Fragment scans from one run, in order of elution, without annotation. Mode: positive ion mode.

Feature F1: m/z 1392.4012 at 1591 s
517.1285 47.3; 614.4957 62.8
746.5458 38.9; 879.8904 80.4
947.4629 37.1; 958.7115 58.3
1115.6321 38.2; 1138.5555 45.0
1146.9143 32.9; 1269.7208 36.1
1278.3279 59.4; 1292.4686 78.4
1309.1284 68.5; 1320.3099 32.9
1323.8942 44.8; 1327.3154 35.7
1331.9756 41.0; 1333.4739 51.4
1335.0675 57.1; 1336.3718 59.1
1343.6665 32.1; 1345.2272 31.8
1346.3015 47.9; 1348.5736 40.7
1353.0615 100.0; 1356.7427 46.8
1361.5774 37.3; 1376.4880 73.7

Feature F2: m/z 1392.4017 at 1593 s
705.8597 40.9; 727.2689 31.7
745.6978 36.5; 774.8177 29.4
848.0709 48.7; 1083.8000 31.8
1190.3060 61.0; 1191.2137 44.5
1220.0548 40.8; 1230.7990 41.3
1262.9209 39.3; 1270.8186 42.7
1287.0955 72.8; 1294.1552 76.0
1328.1772 32.5; 1328.9691 62.4
1333.7064 92.1; 1335.7911 40.7
1339.5345 38.5; 1343.9747 44.7
1346.4742 55.7; 1350.5364 52.3
1351.8071 51.9; 1361.1031 48.2
1371.0940 53.3; 1372.4868 49.3
1375.0906 100.0; 1382.1888 28.6

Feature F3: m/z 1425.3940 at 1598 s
147.0661 23.4; 149.0453 86.5
207.0332 20.7; 209.0128 13.0
221.0849 100.0; 222.0861 17.9
225.0436 89.5; 239.0955 42.1
265.0205 12.4; 267.0000 34.0
281.0517 93.8; 282.0525 25.3
285.0103 51.5; 299.0624 87.9
300.0632 20.1; 324.9884 11.8
326.9660 12.8; 341.0188 69.6
342.0194 18.5; 344.9785 27.3
355.0713 70.4; 356.0720 21.7
359.0286 74.5; 360.0300 18.7
400.9837 17.3; 415.0367 18.8
416.0366 13.1; 418.9981 11.9

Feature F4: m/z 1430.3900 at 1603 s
325.0801 12.5; 326.0627 10.9
327.0290 18.5; 328.0595 11.4
329.0045 11.8; 341.0458 29.1
341.9892 19.1; 343.0343 23.0
344.0601 14.3; 345.0500 9.5
355.1548 71.8; 356.1010 59.6
357.1531 59.5; 358.1837 21.5
359.0777 20.4; 429.0623 47.3
430.0945 56.5; 431.1143 100.0
432.0497 46.1; 433.0779 32.4
503.2596 24.5; 504.1087 30.8
505.1338 46.9; 506.1553 34.6
507.1703 19.6; 1395.5314 8.4
1396.3258 13.9; 1412.3224 13.4

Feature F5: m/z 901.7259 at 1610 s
599.6183 6.4; 602.7141 1.1
621.6456 100.0; 622.5588 8.5
883.9005 3.0; 884.9647 1.9

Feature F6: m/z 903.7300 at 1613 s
93.0700 1.1; 95.0856 3.1
109.1015 2.0; 121.1016 1.4
123.1173 1.9; 135.1175 1.1
149.1330 1.0; 161.1330 1.0
163.1487 0.9; 175.1486 0.9
263.2380 3.8; 264.2414 2.3
303.2309 2.7; 304.2340 1.5
598.4951 1.7; 599.5059 14.5
600.5098 35.9; 601.5135 12.9
602.5223 3.3; 619.4742 1.5
620.4762 3.4; 621.4876 21.7
622.4916 49.1; 623.4948 17.6
624.5045 4.1; 625.5117 1.0
902.1948 0.9; 903.7358 100.0

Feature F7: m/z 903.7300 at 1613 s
599.6727 3.2; 600.6699 7.4
619.8104 3.7; 620.9535 11.3
621.8878 64.7; 622.6563 100.0
623.5635 8.9; 624.5600 9.2

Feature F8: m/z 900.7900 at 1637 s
599.6772 15.6; 600.6890 35.5
601.6863 35.4; 602.6389 49.7
603.5988 20.7; 604.5969 3.2
605.6986 1.2; 864.8872 5.3
865.8840 4.5; 883.0169 100.0
883.8754 66.9

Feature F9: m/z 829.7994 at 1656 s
523.6675 44.5; 524.5882 24.0
570.7309 100.0; 571.4592 69.7
812.8753 5.6; 813.8346 4.9

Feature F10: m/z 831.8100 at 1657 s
95.0856 3.3; 96.0885 1.1
97.1012 1.2; 109.1014 2.4
111.1173 1.3; 121.1019 1.1
123.1172 1.4; 135.1173 1.3
225.2222 5.6; 226.2258 3.6
254.2879 1.1; 255.2909 1.0
272.2974 3.9; 273.3012 4.6
299.2587 1.4; 300.2628 1.2
523.4741 12.9; 524.4771 39.3
525.4800 37.8; 570.5491 21.8
571.5528 81.2; 572.5551 100.0

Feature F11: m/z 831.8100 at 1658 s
523.5991 10.5; 524.5802 33.4
525.5467 32.2; 569.7188 1.1
570.6518 25.9; 571.6561 83.3
572.6210 100.0; 575.5761 1.5
603.7288 1.6; 813.9263 1.6
814.8973 12.5

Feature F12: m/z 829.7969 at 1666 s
95.0856 6.7; 97.1016 1.6
109.1014 4.9; 111.1174 1.4
121.1017 2.7; 123.1171 3.2
135.1171 2.7; 137.1328 1.7
149.1332 1.2; 207.2116 1.2
225.2221 13.0; 254.2863 2.4
272.2971 7.9; 299.2584 2.8
523.4739 47.5; 524.4762 1.3
570.5487 100.0

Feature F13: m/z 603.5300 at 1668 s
135.1464 17.7; 149.1863 14.0
161.1829 7.1; 163.2037 12.2
175.2244 8.6; 177.1864 8.1
245.2886 17.5; 246.2808 9.2
247.3123 23.9; 263.2941 44.9
264.2925 23.5; 265.2959 100.0
266.3040 24.8; 267.2910 11.0
319.3359 73.8; 320.3347 45.3
321.3147 29.7; 322.3344 8.1
337.3742 7.1; 339.3754 30.2
340.3543 16.4; 341.3879 16.6
510.6005 10.3; 528.5836 29.6
529.5649 29.7; 546.5989 34.3
547.5981 16.3; 584.7161 10.0

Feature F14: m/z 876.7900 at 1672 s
263.3146 1.2; 264.2520 1.3
552.6940 1.3; 553.6742 1.1
570.5211 5.6; 574.5782 1.9
575.5389 20.8; 576.5668 57.0
577.5579 68.3; 578.5494 65.9
579.5726 60.2; 580.6953 1.5
601.5401 21.6; 602.5632 82.8
603.5563 92.0; 604.5394 3.9
605.5009 4.0; 617.6328 4.0
840.8237 2.3; 841.8253 14.8
858.8412 15.2; 859.8223 100.0

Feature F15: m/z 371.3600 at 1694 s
135.0818 35.1; 136.0695 30.0
147.1404 28.0; 148.1321 31.4
149.1424 32.9; 150.1619 24.9
161.1384 37.8; 162.1598 41.0
175.1298 26.1; 176.1507 37.4
190.2152 35.6; 203.1634 30.7
204.1885 46.4; 216.1955 46.0
217.2323 25.0; 220.2129 25.8
230.1851 34.4; 234.2481 48.4
243.2248 36.0; 244.2317 100.0
245.1972 49.0; 248.2924 25.2
258.2637 57.4; 259.2481 43.9
260.2850 63.8; 261.2497 31.7
288.2478 50.3; 289.3188 34.1

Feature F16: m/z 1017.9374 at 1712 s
233.2085 1.8; 243.1818 2.2
257.2450 1.6; 273.2443 1.4
287.2548 2.0; 313.2601 1.1
367.4077 1.5; 369.3478 100.0
493.5074 8.3; 565.5563 6.6
633.6406 1.4; 635.6349 1.9
647.6537 28.0; 649.6504 60.8
661.7440 2.7; 687.7236 1.5
701.6891 1.2; 715.7177 1.3
729.7177 4.4; 735.7496 1.2
737.7258 3.5; 741.8178 2.0
809.7725 1.1

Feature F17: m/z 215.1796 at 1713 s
59.0255 1.3; 105.1161 21.1
111.1395 1.7; 119.1483 49.5
121.1125 29.0; 133.1025 80.4
135.0951 15.1; 145.0727 46.1
147.1883 17.6; 159.1258 100.0
173.1384 47.3; 187.1624 67.7

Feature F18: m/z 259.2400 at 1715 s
56.9222 1.4; 69.0464 2.0
81.0862 8.2; 93.1219 3.2
95.1197 20.9; 105.1178 5.7
107.1121 10.4; 109.0925 15.6
119.1136 17.6; 121.0851 14.2
122.1616 1.4; 123.1577 9.0
133.0921 43.4; 135.1208 19.1
136.1712 1.9; 147.1330 76.8
148.1590 3.1; 149.1418 26.4
161.1504 38.0; 163.1602 32.3
165.1856 11.3; 177.1724 25.5
188.2009 2.9; 189.1710 45.8
202.2550 3.4; 203.1899 100.0
231.1493 19.8; 241.1822 2.0

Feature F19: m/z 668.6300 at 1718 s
268.0205 1.7; 283.2857 26.4
311.3846 40.6; 312.3878 1.8
314.0994 2.0; 369.3998 30.9
370.3962 100.0; 371.3991 62.5
397.0146 2.2; 412.2963 1.3
480.2191 1.1; 530.7943 1.2
563.4668 1.7; 609.2931 1.6
617.2643 1.0; 622.9297 1.9
632.7553 2.3; 650.7372 19.5
651.7215 11.4; 659.4804 1.1
660.8219 1.4

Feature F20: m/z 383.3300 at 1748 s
123.1288 7.0; 135.1431 4.7
137.0923 7.2; 157.1005 9.3
161.2079 5.8; 171.1960 5.6
175.1423 5.9; 197.0745 5.9
209.1503 6.5; 211.2159 4.7
239.1324 6.7; 247.2272 18.3
253.1688 15.1; 257.3180 6.1
271.2493 8.8; 285.3225 7.9
295.1296 15.5; 301.2816 11.4
309.2849 6.7; 323.2461 20.6
325.1545 11.3; 327.2139 19.0
337.2545 7.0; 341.2435 5.0
347.3058 8.9; 355.4070 5.8
365.2709 100.0; 366.2350 8.5

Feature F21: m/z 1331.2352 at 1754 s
578.5912 15.8; 604.6957 17.0
673.8356 100.0; 679.7690 20.1
680.7756 26.9; 705.5422 18.7
829.9762 17.8; 918.9666 12.0
962.3235 11.9; 981.0834 15.2
1012.6441 12.0; 1027.4619 16.0
1039.2080 24.3; 1043.5609 13.5
1116.2760 13.6; 1148.1066 17.9
1201.8876 16.5; 1242.2163 18.4
1253.0083 12.4; 1257.5101 10.3
1270.9407 13.3; 1271.7133 37.1
1273.5172 12.1; 1279.6320 37.9
1282.0775 12.7; 1295.2104 13.0
1312.8254 21.2; 1313.5708 70.2

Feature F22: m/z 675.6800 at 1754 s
305.2563 94.9; 306.2495 100.0
307.2529 29.4; 369.3806 4.6
370.3716 2.9; 371.4081 2.2
524.2480 1.3; 657.4888 2.0
658.4492 2.5

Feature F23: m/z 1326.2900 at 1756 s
673.7515 19.9; 674.6672 62.6
675.8271 100.0; 915.9137 14.2
989.6193 27.0; 995.9537 17.7
1015.8713 30.2; 1065.9572 13.3
1080.8770 21.4; 1086.8433 6.6
1188.0143 10.0; 1194.0112 8.3
1203.7456 10.2; 1213.9458 22.0
1224.1454 22.7; 1225.8660 19.1
1254.8014 14.1; 1262.8441 16.7
1266.0486 22.9; 1267.2433 67.7
1275.1541 16.2; 1309.2133 22.9
1316.2227 13.7

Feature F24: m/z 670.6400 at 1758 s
283.3328 40.4; 284.3466 22.8
285.2551 16.1; 303.3177 34.1
311.3036 32.3; 312.3432 38.0
313.3857 14.9; 369.4379 23.9
370.2856 38.8; 371.3817 29.5
397.1676 6.4; 532.5160 11.9
535.4080 7.4; 549.7569 6.1
565.5221 8.0; 567.4528 7.5
569.5557 6.3; 607.7300 7.7
610.3583 16.2; 611.2683 22.3
612.3573 14.2; 613.3174 7.5
634.3724 18.6; 635.5165 9.8
643.4922 7.8; 652.5967 100.0
653.4718 59.4; 661.8861 11.2

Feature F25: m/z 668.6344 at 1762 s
265.2758 2.0; 283.2440 65.2
283.9972 5.3; 311.3267 68.9
365.4054 1.7; 369.3922 100.0
370.1570 2.7; 386.3586 3.4
395.3077 2.0; 423.3244 2.1
437.3854 2.8; 451.3926 2.8
480.2265 2.1; 483.3522 1.9
521.4547 1.6; 539.2222 1.8
554.4003 2.3; 580.5248 1.8
608.5561 2.4; 610.5741 3.5
611.6401 1.7; 621.3708 1.6
624.5104 2.5; 632.3557 1.9
633.1462 3.2; 650.8007 16.0
651.4911 7.2; 668.6269 61.4

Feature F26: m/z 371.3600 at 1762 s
135.1419 34.8; 136.1415 29.1
147.1514 33.2; 148.1325 30.3
149.1651 32.9; 150.1843 27.7
161.1449 29.6; 162.1749 36.8
163.2025 27.0; 189.2344 25.2
190.1992 36.7; 203.1972 30.1
204.2072 48.3; 216.2248 39.1
220.2292 23.5; 230.2197 36.9
234.2562 34.5; 243.2533 37.5
244.2382 100.0; 245.2512 44.4
257.2691 23.7; 258.2716 63.9
259.2657 39.7; 260.2686 58.1
261.2707 30.7; 274.2753 47.8
288.3077 54.9; 289.3463 30.0

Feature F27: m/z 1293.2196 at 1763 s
546.4094 16.7; 913.6426 19.6
924.9784 26.0; 969.7061 16.3
975.6344 21.8; 978.9292 18.1
1040.0857 26.4; 1063.8647 17.1
1089.1173 16.5; 1111.9729 41.1
1123.5138 15.3; 1147.0543 17.8
1153.3738 15.4; 1175.9525 19.8
1177.0094 23.0; 1193.5331 32.9
1205.3615 25.1; 1206.1278 19.3
1230.2340 28.5; 1231.4238 16.2
1233.3223 19.2; 1237.8777 45.2
1239.1555 23.3; 1249.1525 30.3
1251.0411 16.0; 1257.3359 27.0
1262.4943 20.5; 1275.2705 100.0

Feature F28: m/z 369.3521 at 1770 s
95.1150 12.8; 109.1394 15.2
135.1067 52.8; 147.1005 50.0
149.1083 37.3; 161.1523 62.8
175.1757 42.9; 189.1306 48.7
193.2408 13.1; 201.1187 18.7
203.1280 52.1; 205.2624 26.3
215.1366 43.2; 217.1589 21.7
219.2069 29.8; 229.1510 31.4
233.2097 59.5; 243.2100 100.0
245.1791 23.4; 257.2188 64.4
259.2440 55.0; 271.3188 14.1
273.2363 35.2; 285.3348 20.6
287.2433 62.8; 299.2832 13.9
313.3357 22.2; 369.3492 96.6

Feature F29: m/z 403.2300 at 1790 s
283.2641 100.0; 284.2676 22.8
313.3015 1.5; 384.2294 4.2
385.2329 1.4

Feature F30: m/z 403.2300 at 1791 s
255.1472 1.1; 273.1868 1.0
283.2567 100.0; 284.2565 28.6
329.1001 21.7; 343.0240 4.4
345.0856 2.3; 357.3058 1.0
361.1533 2.3; 367.3219 1.6
384.3127 4.2; 385.2807 9.2
386.1812 2.6

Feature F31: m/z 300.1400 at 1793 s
123.1631 3.4; 163.1610 3.3
169.1984 4.8; 194.2093 5.3
199.0842 60.3; 200.0606 40.9
211.0805 4.0; 212.1645 9.6
214.8121 4.6; 220.2100 2.9
222.2042 5.0; 225.2335 4.2
226.1193 5.2; 237.2142 4.4
240.2097 20.6; 241.1548 4.1
242.1420 5.6; 243.2956 3.2
244.1162 7.4; 254.1102 11.9
256.2694 8.8; 257.2135 3.3
258.1716 11.2; 258.9921 6.1
264.1805 7.9; 277.0640 3.2
282.1297 94.1; 283.1916 100.0

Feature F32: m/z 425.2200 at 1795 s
123.0896 8.2; 209.1354 5.0
237.1942 8.0; 239.1759 5.1
251.1477 5.3; 253.1213 5.0
279.1618 5.1; 281.2345 5.8
291.0661 5.4; 293.2041 5.5
295.1390 18.6; 309.1160 5.5
311.1290 6.9; 323.2561 6.0
325.3660 5.5; 337.1316 9.4
343.2145 7.7; 363.2206 5.0
365.1926 100.0; 367.1774 17.7
369.2997 5.6; 379.3011 9.2
381.2523 6.6; 383.2987 6.1
389.3342 8.6; 406.4271 15.5
407.2816 58.0; 408.3051 18.9

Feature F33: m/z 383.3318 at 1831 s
107.0790 5.8; 123.0660 6.9
137.1050 5.9; 157.1129 10.3
163.1908 9.8; 211.1777 6.9
225.2064 6.3; 239.2489 9.9
245.2581 5.1; 247.2381 14.2
251.1264 5.2; 253.2216 16.8
267.2781 6.1; 269.0840 5.1
271.2865 8.4; 295.1211 18.4
301.2635 9.0; 309.2787 9.6
323.2187 25.3; 325.2527 9.9
327.1118 21.1; 337.3374 7.2
341.1733 5.8; 347.1653 7.3
355.3350 5.9; 364.6609 7.0
365.2941 100.0; 366.3592 6.7

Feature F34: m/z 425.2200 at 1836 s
123.1143 7.2; 223.1306 4.2
237.2105 4.7; 251.1311 5.5
253.2141 4.7; 265.2167 4.0
267.1889 5.2; 281.2008 5.4
293.2642 4.1; 295.1947 15.7
309.0615 5.0; 311.2573 4.8
323.2116 5.1; 325.1533 5.9
337.2989 13.1; 343.2447 6.4
351.2559 5.3; 363.3816 5.0
365.2404 100.0; 366.1931 5.7
367.2729 14.5; 369.2040 5.9
381.1987 6.2; 383.2039 6.9
389.2798 7.1; 406.4430 10.1
407.3170 59.4; 408.3342 21.1

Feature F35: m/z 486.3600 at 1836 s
212.2451 55.3; 227.1199 67.4
255.2328 67.4; 264.1195 71.8
270.9609 62.1; 311.2959 100.0
363.7228 63.2; 412.2856 53.4

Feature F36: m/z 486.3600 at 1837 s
253.0077 4.1; 283.3304 4.1
298.1888 4.9; 356.1424 4.7
369.1487 3.3; 398.4865 5.0
399.2852 100.0; 401.0551 16.5
410.2355 3.5; 412.2824 4.1
423.2396 6.2; 424.4476 3.3
426.0989 24.6; 427.1085 4.7
428.1661 12.9; 429.2712 3.8
440.2904 4.9; 442.6657 3.4
444.3868 4.2; 448.1294 3.3
450.0891 8.2; 451.1990 13.7
455.5129 3.1; 458.2220 3.5
467.4335 11.1; 468.4203 51.9
469.2981 50.2; 477.3258 7.5

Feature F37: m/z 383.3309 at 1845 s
123.0405 8.1; 137.1254 6.9
157.1416 12.8; 163.1425 10.5
193.1694 6.6; 197.1799 5.5
211.2234 6.5; 225.2536 8.1
239.1757 8.4; 247.2285 13.7
251.1710 5.9; 253.2326 18.6
257.2788 5.3; 271.0677 4.9
281.2091 6.3; 283.1866 5.6
295.2278 13.6; 301.2952 9.3
309.3100 9.9; 323.1616 23.6
325.2231 10.8; 327.0958 18.6
337.3292 7.8; 339.0909 6.4
341.3355 6.0; 347.2777 8.0
365.2966 100.0; 366.2870 6.8

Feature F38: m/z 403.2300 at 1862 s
283.2641 100.0; 284.2675 21.9
313.3022 1.5; 384.2297 5.4
385.2327 1.6

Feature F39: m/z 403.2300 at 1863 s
255.1164 1.2; 269.2671 1.2
273.1158 2.5; 283.3351 100.0
284.2943 26.4; 285.2416 1.0
311.3253 1.2; 313.3493 1.4
321.0353 1.2; 329.1525 30.2
343.1721 4.3; 345.2581 2.0
357.2045 1.2; 359.0494 2.4
361.1107 4.2; 367.3813 1.4
368.2804 1.2; 384.3351 4.5
385.3243 13.1; 386.2487 3.1

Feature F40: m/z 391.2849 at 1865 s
113.1087 34.4; 114.1250 17.4
149.0382 100.0; 150.0072 45.5
167.0378 25.7; 168.0827 9.3
195.1735 5.0; 261.1776 10.4
262.1419 19.0; 279.1542 47.6
280.1748 78.0; 303.1460 2.4
304.2330 2.2; 306.2510 2.1
307.0968 5.1; 329.1608 4.1
332.1095 13.9; 333.1918 4.0
334.1388 4.3; 346.3379 3.8
347.2912 2.0; 351.3115 3.1
356.3770 2.8; 357.2373 5.0
364.2644 2.3; 373.3226 8.0
374.2829 27.4; 375.2862 23.2

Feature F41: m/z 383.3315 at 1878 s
122.9991 7.3; 137.1511 8.7
157.1120 9.6; 197.1458 6.7
211.0986 5.4; 213.1730 6.1
237.1037 5.4; 243.1935 6.3
247.2697 15.8; 251.1255 6.1
253.1634 17.9; 267.1548 5.6
271.3103 5.4; 281.2574 5.8
295.2202 15.0; 301.2268 9.0
309.2729 7.5; 311.2611 5.8
323.1724 26.4; 324.2688 6.0
325.2715 8.6; 327.0802 27.5
337.2729 6.6; 341.2115 5.8
347.2757 6.8; 355.1961 7.4
365.2732 100.0; 366.2046 8.9

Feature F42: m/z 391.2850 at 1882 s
99.1330 2.7; 113.1167 27.3
115.1238 1.8; 123.1036 1.7
149.0084 100.0; 149.9974 48.9
166.9927 17.7; 168.1031 7.6
195.1552 3.8; 261.1978 7.7
262.1857 13.4; 279.1325 33.4
280.1570 80.0; 307.2008 3.0
329.1121 3.2; 331.9679 14.3
333.1027 4.1; 334.0927 2.7
346.2535 4.1; 347.3510 1.9
348.2604 2.1; 349.8347 2.5
350.9200 3.8; 357.1913 6.2
373.4229 7.4; 374.2972 22.4
375.1936 14.9; 384.2197 1.9

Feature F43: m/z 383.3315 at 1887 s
81.0561 7.1; 123.0462 7.8
137.0425 6.6; 157.1192 11.5
163.2101 8.3; 183.1687 6.3
211.0557 5.7; 239.2426 9.9
247.2367 12.4; 253.1349 17.1
267.3329 5.7; 269.2549 6.1
271.2939 7.6; 281.2206 6.5
283.3185 6.3; 295.1826 16.6
301.2576 11.0; 309.2010 8.2
311.2370 5.7; 323.1665 25.0
325.1607 11.6; 327.0957 21.9
337.3309 9.6; 339.2634 5.6
341.1828 6.7; 347.2203 7.7
365.2281 100.0; 366.1959 6.3

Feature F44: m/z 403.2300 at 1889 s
283.2641 100.0; 284.2674 21.6
313.3039 1.1; 384.2295 5.2
385.2347 1.6

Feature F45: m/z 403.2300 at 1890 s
255.0507 1.6; 271.2431 1.5
273.1835 2.0; 283.2620 100.0
284.2676 27.8; 329.1664 28.8
343.1718 3.9; 345.1206 2.0
357.1360 2.3; 359.2863 1.9
361.2757 3.0; 367.2096 1.8
368.1110 1.0; 384.2597 6.2
385.2714 15.3; 386.2311 3.2

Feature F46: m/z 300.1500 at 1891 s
136.8335 4.3; 142.9205 4.8
183.1823 5.1; 199.1254 46.4
200.1629 39.8; 211.1285 6.3
212.1937 5.2; 222.2510 4.6
224.1244 4.5; 225.2032 6.1
239.0698 5.5; 240.1263 29.4
241.2609 5.6; 242.1700 7.7
243.2432 4.2; 244.2087 12.5
254.2497 11.1; 255.2010 8.8
256.2026 8.3; 257.3007 6.2
258.2032 13.4; 259.1035 10.4
264.3104 11.5; 265.2633 4.7
271.2213 4.6; 281.2004 7.9
282.2139 61.2; 283.1436 100.0

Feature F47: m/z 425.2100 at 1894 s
123.0350 5.2; 137.0196 5.0
181.0389 4.0; 209.1250 4.0
237.1689 6.6; 239.1295 5.8
251.1422 4.1; 267.1132 6.8
281.0906 8.9; 293.2208 4.3
295.2069 11.7; 311.2470 5.1
321.0243 6.6; 323.1752 7.3
325.2555 4.3; 337.1996 11.8
343.1746 5.5; 351.2623 6.8
365.1888 100.0; 366.2187 4.1
367.1413 15.6; 379.2831 5.4
381.2914 4.6; 383.2975 6.0
389.2306 8.2; 406.4220 11.5
407.2950 55.9; 408.3126 14.7

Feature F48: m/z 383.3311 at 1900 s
95.1130 1.0; 123.0360 1.2
137.0896 0.8; 157.0893 1.8
163.1600 2.2; 177.1342 0.9
197.0912 1.0; 239.1974 1.3
247.2440 2.3; 251.2345 1.0
253.1248 3.1; 267.2502 1.0
269.1900 0.8; 271.2914 0.8
281.2611 0.9; 295.1509 2.8
301.1938 1.6; 309.1685 1.4
323.1943 2.9; 325.2168 1.6
327.1173 3.8; 337.2108 1.6
339.2557 0.9; 341.1967 1.0
355.3100 1.1; 365.2532 19.1
366.2668 1.0; 383.3295 100.0

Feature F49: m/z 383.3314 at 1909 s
123.0611 7.4; 137.0064 8.8
157.1764 9.2; 175.1933 4.7
183.0934 5.9; 211.1173 6.5
213.2168 4.8; 225.1397 5.9
237.1428 6.2; 239.1836 8.5
247.2233 10.7; 251.1747 7.2
253.1500 16.8; 269.1341 5.2
271.2592 6.6; 295.1081 14.6
301.2414 7.3; 309.1923 6.5
311.2914 5.6; 321.2344 4.8
323.1579 27.6; 325.1784 10.3
327.1659 21.7; 337.3022 5.8
339.1562 7.6; 347.3687 7.8
365.2871 100.0; 366.3617 7.0

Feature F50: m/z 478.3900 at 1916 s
251.1949 6.2; 291.1688 6.2
337.3848 8.3; 390.2854 7.7
391.2302 11.9; 393.0025 18.1
394.0841 7.2; 404.2724 5.5
415.4449 8.6; 416.3614 10.6
417.2755 8.5; 418.1843 36.0
419.1535 29.2; 420.1916 21.2
421.1502 17.9; 432.1738 6.1
433.2986 11.1; 434.2587 7.6
435.2313 11.5; 436.1938 5.8
437.2196 8.7; 442.2397 12.4
443.2587 37.9; 451.4462 5.4
459.4888 25.4; 460.3730 88.3
461.2567 100.0; 469.5266 10.5

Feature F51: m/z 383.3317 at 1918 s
95.1259 5.5; 109.1258 4.6
123.0222 8.0; 137.1082 7.4
157.0724 9.2; 163.1219 8.9
211.2405 4.9; 237.1295 5.0
239.1592 7.0; 251.2122 4.8
253.1639 15.0; 257.1728 6.5
267.1527 5.5; 269.1176 5.0
285.2885 5.1; 295.1416 13.2
301.1876 10.8; 309.1507 6.4
323.2056 27.5; 324.2257 4.7
325.1729 12.6; 327.0995 23.8
337.2461 5.8; 339.2285 4.8
347.2957 6.1; 355.3873 6.9
365.2957 100.0; 366.2803 9.0

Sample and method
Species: Homo sapiens
Acquired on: LTQ Velos ETD
Sample: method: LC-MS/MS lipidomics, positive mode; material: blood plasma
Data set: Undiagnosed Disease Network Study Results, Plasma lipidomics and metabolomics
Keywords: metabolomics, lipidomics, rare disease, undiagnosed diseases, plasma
